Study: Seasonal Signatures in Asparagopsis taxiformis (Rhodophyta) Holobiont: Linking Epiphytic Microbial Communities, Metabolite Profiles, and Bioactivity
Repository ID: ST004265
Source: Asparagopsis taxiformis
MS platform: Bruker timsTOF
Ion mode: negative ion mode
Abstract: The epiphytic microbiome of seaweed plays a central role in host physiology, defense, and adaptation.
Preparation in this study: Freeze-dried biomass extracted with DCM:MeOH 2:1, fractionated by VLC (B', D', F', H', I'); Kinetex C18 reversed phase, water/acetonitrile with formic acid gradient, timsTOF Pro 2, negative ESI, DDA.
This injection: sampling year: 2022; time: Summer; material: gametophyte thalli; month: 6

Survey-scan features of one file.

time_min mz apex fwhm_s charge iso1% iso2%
3.88 276.8180 1.1e4 25 - - -
3.89 543.6262 2.6e4 37 - - -
3.93 545.6242 2.5e4 37 1 7 53
3.93 274.8208 2.1e4 28 - - -
3.93 272.8231 9.9e3 26 - - -
3.94 541.6281 1.4e4 35 - - -
4.18 276.8102 1.3e4 18 - - -
4.20 278.8074 8.8e3 22 - - -
4.35 228.8133 1.4e4 39 - - -
4.38 230.8113 1.2e4 42 - - -
4.40 466.6644 4.5e4 36 1 5 32
4.40 464.6662 4.2e4 36 - - -
4.40 296.7603 1.4e4 56 - - -
4.46 294.7624 4.1e4 57 - - -
4.46 290.7665 1.6e4 56 - - -
4.48 202.9752 9.4e3 16 - - -
4.50 292.7645 4.1e4 56 - - -
4.52 282.7756 7.7e3 15 - - -
4.54 320.7593 4.2e4 18 1 6 108
4.54 324.7552 1.5e4 16 - - -
4.56 318.7613 1.6e4 16 - - -
4.56 420.6927 1.0e4 18 - - -
4.59 422.6906 7.5e3 17 - - -
4.61 246.9250 5.3e4 12 1 7 101
4.61 406.7596 4.7e4 11 1 7 92
4.61 404.7616 1.6e4 11 - - -
4.61 410.7558 1.6e4 11 - - -
4.72 304.8316 8.1e3 13 - - -
4.78 124.9881 3.0e4 11 - - -
4.78 258.8437 2.4e4 10 - - -
4.78 344.8443 1.4e4 11 - - -
4.78 256.8460 1.3e4 10 - - -
4.78 260.8419 1.3e4 11 - - -
4.78 218.9301 1.3e4 11 - - -
4.78 178.9352 1.3e4 11 - - -
4.78 220.9281 1.2e4 10 - - -
4.78 180.9330 1.1e4 11 - - -
4.78 294.9113 8.1e3 14 - - -
4.84 593.6109 7.4e3 34 - - -
4.86 328.7235 1.5e5 18 1 4 47
